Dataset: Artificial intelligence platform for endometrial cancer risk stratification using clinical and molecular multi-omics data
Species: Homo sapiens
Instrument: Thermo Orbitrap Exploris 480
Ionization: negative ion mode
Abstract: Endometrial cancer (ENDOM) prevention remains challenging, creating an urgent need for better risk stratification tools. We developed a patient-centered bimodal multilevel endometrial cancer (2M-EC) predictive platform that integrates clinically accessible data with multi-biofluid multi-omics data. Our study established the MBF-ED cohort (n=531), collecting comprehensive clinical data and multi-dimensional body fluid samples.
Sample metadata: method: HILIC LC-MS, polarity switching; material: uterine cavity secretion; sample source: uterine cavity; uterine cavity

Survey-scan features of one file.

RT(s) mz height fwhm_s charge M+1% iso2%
356 327.976 2.0e6 5 1 7 10
356 225.099 8.3e5 5 1 10 -
356 236.078 5.5e5 5 - - -
356 150.023 3.4e5 5 - - -
356 124.077 3.1e5 3 - - -
356 175.072 2.9e5 8 - - -
356 213.017 5.4e5 8 - - -
356 365.932 4.1e5 3 - - -
357 165.019 4.5e5 5 - - -
358 290.088 9.5e5 6 1 13 -
358 184.098 5.6e5 8 - - -
358 177.040 3.8e5 12 - - -
359 124.007 3.4e6 2 - - -
359 141.017 3.2e6 4 - - -
359 215.033 7.1e5 3 - - -
359 227.067 3.6e5 11 - - -
359 132.946 3.1e5 5 - - -
360 334.838 5.3e5 25 - - -
360 134.047 2.6e6 41 - - -
360 87.009 1.4e6 11 - - -
360 644.800 4.6e5 10 - - -
360 546.823 3.9e5 20 - - -
360 448.846 3.8e5 11 - - -
360 726.746 2.7e5 10 - - -
360 376.906 2.7e5 13 - - -
360 224.166 2.6e5 9 - - -
361 588.834 1.5e6 10 1 12 45
361 686.811 1.2e6 8 1 14 56
361 159.030 8.7e5 10 - - -
361 784.787 5.8e5 8 - - -
361 105.019 5.6e5 11 - - -
361 114.980 5.0e5 18 - - -
361 786.787 3.6e5 5 - - -
361 646.799 3.4e5 5 - - -
361 824.723 3.2e5 8 1 31 70
362 141.017 2.9e6 5 - - -
362 294.903 2.8e6 20 1 5 21
362 392.880 2.7e6 20 1 8 29
362 124.007 1.2e6 9 - - -
362 352.945 1.1e6 7 1 11 27
